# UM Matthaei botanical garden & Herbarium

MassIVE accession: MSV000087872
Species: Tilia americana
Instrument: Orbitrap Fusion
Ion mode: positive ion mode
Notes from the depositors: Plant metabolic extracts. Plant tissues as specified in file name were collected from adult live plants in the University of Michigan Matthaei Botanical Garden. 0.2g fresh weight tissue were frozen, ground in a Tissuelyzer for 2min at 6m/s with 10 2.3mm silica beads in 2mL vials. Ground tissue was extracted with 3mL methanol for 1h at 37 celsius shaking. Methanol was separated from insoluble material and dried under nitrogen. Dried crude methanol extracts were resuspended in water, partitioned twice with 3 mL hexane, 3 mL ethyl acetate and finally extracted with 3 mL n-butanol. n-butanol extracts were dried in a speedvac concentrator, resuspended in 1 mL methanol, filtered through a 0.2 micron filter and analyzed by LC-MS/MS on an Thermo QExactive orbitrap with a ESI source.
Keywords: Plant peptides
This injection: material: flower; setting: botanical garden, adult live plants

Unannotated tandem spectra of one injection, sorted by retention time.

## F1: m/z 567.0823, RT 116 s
160.0755 (100), 177.1020 (33), 133.0607 (12), 375.0186 (11), 357.0085 (8), 289.0746 (6), 121.0645 (5), 338.9983 (4)

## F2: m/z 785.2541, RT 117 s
323.0553 (100), 341.0647 (98), 299.0543 (91), 179.0335 (71), 461.0870 (59), 479.0980 (42), 358.0928 (34), 339.0505 (33), 191.0332 (33), 327.0483 (32), 139.0390 (24), 313.0701 (21), 203.0336 (18), 316.0814 (17)

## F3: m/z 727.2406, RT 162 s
395.1306 (100), 355.0991 (92), 334.3812 (13), 334.3371 (6), 422.3122 (5), 271.2758 (5), 372.7638 (4)

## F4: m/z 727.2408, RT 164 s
395.1306 (100), 355.0988 (90), 334.3772 (14), 334.3384 (8), 355.1405 (8), 422.3483 (8), 556.3616 (5), 271.2798 (4)

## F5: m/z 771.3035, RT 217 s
397.1470 (100), 334.3248 (12), 334.2900 (11), 746.4076 (9), 268.2666 (7), 397.0593 (6), 396.9990 (6), 82.9355 (6), 53.9053 (5), 72.0106 (4), 64.9726 (4)

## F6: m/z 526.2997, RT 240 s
526.3000 (100), 317.1376 (56), 364.2473 (37), 299.1273 (12), 163.0749 (9), 137.0596 (8), 151.0750 (7), 209.0807 (4), 273.1111 (4), 175.0753 (3), 193.0854 (3), 346.2359 (3), 271.0960 (3)

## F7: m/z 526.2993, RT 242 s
526.3002 (100), 317.1377 (84), 364.2473 (33), 299.1272 (17), 151.0752 (9), 137.0596 (9), 271.0960 (5), 175.0751 (5), 273.1118 (5)

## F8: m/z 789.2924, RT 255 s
789.2930 (100), 205.0467 (21), 627.2394 (14), 758.6466 (5), 365.1228 (4), 673.9730 (4), 219.0603 (4)

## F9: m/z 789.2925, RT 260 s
789.2931 (100), 205.0469 (20), 627.2401 (17), 431.1683 (6), 608.5473 (6), 351.1045 (6), 576.2460 (5), 129.0060 (5), 100.8554 (5), 167.0916 (5), 287.9144 (5), 118.8854 (5), 108.0497 (4), 86.0520 (4)

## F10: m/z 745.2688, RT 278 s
387.1428 (100), 137.0596 (30), 357.1326 (25), 167.0702 (6), 181.0493 (5), 151.0385 (4)

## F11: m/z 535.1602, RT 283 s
232.0701 (100), 535.1594 (74), 204.0755 (27), 167.0701 (16), 383.1447 (14), 413.1552 (10), 203.0705 (10), 181.0856 (10), 207.1011 (9), 163.0750 (8), 209.0802 (7), 137.0600 (7), 161.0590 (6), 373.1564 (6)

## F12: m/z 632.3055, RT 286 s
167.0700 (100), 137.0595 (94), 315.1223 (13), 303.1231 (11)

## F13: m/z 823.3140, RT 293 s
823.3127 (100), 413.1566 (36), 205.0470 (25), 611.2087 (5), 625.2260 (4), 746.5468 (3), 303.0853 (3), 670.4144 (3), 427.1309 (3), 82.9492 (3), 172.8153 (3), 443.1657 (3), 359.1444 (3), 60.0835 (2)

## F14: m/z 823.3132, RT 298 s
823.3127 (100), 413.1565 (36), 205.0471 (23), 670.4655 (7), 334.3458 (6), 746.4741 (6), 186.9079 (6), 778.9185 (5), 409.3249 (5), 220.8855 (5), 493.7088 (5), 354.1031 (5), 82.9314 (4), 75.0888 (4)

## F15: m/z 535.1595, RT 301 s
287.0543 (100), 535.1596 (32), 234.0857 (24), 127.0389 (11), 85.0288 (7), 211.0960 (5), 159.0285 (5), 109.0285 (5), 235.0936 (4)

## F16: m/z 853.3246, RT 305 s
853.3232 (100), 443.1662 (45), 205.0468 (25), 359.1489 (13), 360.1516 (12), 429.1504 (12), 415.1364 (10), 327.1212 (5), 371.1498 (5), 625.2173 (5), 655.2304 (4), 427.1315 (3), 656.2432 (3), 654.0825 (3)

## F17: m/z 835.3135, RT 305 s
503.1879 (100), 355.1145 (33), 835.3082 (32), 430.1596 (27), 205.0466 (18), 175.0357 (12), 746.4045 (9), 334.3568 (7), 247.0940 (7), 534.3322 (6), 315.3707 (6), 537.3698 (5), 366.1255 (5), 82.9299 (5)

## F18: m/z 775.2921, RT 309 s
775.2917 (100), 167.0703 (13), 181.0496 (11), 387.1447 (11), 385.1277 (10), 191.0696 (10), 175.0368 (8), 395.1440 (6), 209.0802 (5), 233.0806 (5), 279.0308 (5), 562.6477 (5), 293.8110 (5), 424.4963 (5)

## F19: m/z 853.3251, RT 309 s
853.3243 (100), 443.1677 (47), 205.0468 (30), 360.1500 (16), 359.1479 (14), 429.1510 (13), 415.1377 (10), 600.9423 (6), 431.1693 (6), 169.1614 (5), 167.0695 (5), 72.9107 (4), 108.0348 (4)

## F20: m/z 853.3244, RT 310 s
853.3246 (100), 443.1664 (48), 205.0471 (25), 415.1366 (12), 305.1130 (12), 429.1536 (11), 611.2122 (7), 625.2273 (6), 656.2463 (5), 287.0992 (4), 249.0719 (4), 431.1688 (3), 457.1821 (3), 312.8982 (3)

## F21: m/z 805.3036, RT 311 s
503.1870 (100), 805.3022 (93), 205.0465 (45), 334.3773 (13), 746.4149 (13), 175.0363 (12), 334.3433 (11), 325.1068 (10), 430.1603 (10), 226.9078 (8), 267.1599 (8), 167.0707 (8), 641.2056 (8), 247.0937 (8)

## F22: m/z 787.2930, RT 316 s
355.1146 (100), 455.1670 (26), 787.2975 (22), 324.0971 (13)

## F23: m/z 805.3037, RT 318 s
805.3028 (100), 205.0467 (50), 175.0367 (10), 334.3523 (7), 608.2248 (7), 334.3182 (7), 746.3875 (7), 607.2253 (6), 670.4158 (6), 187.8067 (5)

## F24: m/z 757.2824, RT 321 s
325.1038 (100), 455.1668 (51), 757.2794 (41), 747.6759 (14), 137.0592 (7), 322.3206 (7), 141.0346 (7), 697.7925 (7), 538.8857 (7), 196.8096 (6), 182.1210 (6)

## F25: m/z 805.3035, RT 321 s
805.3024 (100), 175.0361 (12), 399.1435 (11), 425.1564 (9), 412.1480 (9), 385.1242 (9), 205.0467 (8), 219.0623 (3), 608.2184 (3), 609.2267 (3), 386.1802 (3), 495.9041 (2), 265.8088 (2)

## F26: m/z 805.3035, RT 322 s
805.3015 (100), 399.1390 (14), 175.0363 (13), 425.1559 (11), 412.1485 (10), 385.1230 (9), 397.1251 (5), 609.2311 (4), 219.0628 (3), 775.2897 (3), 394.1347 (3), 205.0467 (3), 415.1361 (3), 161.9346 (2)

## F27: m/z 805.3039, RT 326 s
805.3030 (100), 412.1477 (14), 399.1401 (11), 175.0366 (11), 385.1260 (9), 425.1537 (7), 443.5421 (5), 262.9157 (5), 728.9038 (5), 275.2459 (5), 502.1013 (5), 192.8754 (5), 133.0997 (4), 103.0273 (4)

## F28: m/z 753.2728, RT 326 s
753.2720 (100), 334.3618 (15), 365.1201 (11), 334.3986 (11), 591.2185 (10), 349.1245 (9), 500.7841 (8), 394.0627 (7), 746.5173 (7), 409.7968 (6), 82.9428 (6), 245.2900 (6), 297.0587 (6), 390.2397 (6)

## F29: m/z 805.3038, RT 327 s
805.3020 (100), 175.0359 (12), 399.1406 (11), 412.1459 (10), 747.8784 (8), 205.0456 (8), 133.9571 (6)

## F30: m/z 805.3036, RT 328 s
805.3037 (100), 334.4077 (20), 425.1561 (16), 334.3693 (16), 175.0358 (15), 670.4078 (13), 550.2096 (9), 82.9396 (7), 372.3842 (7), 88.0466 (7), 96.0532 (6), 85.0289 (6)
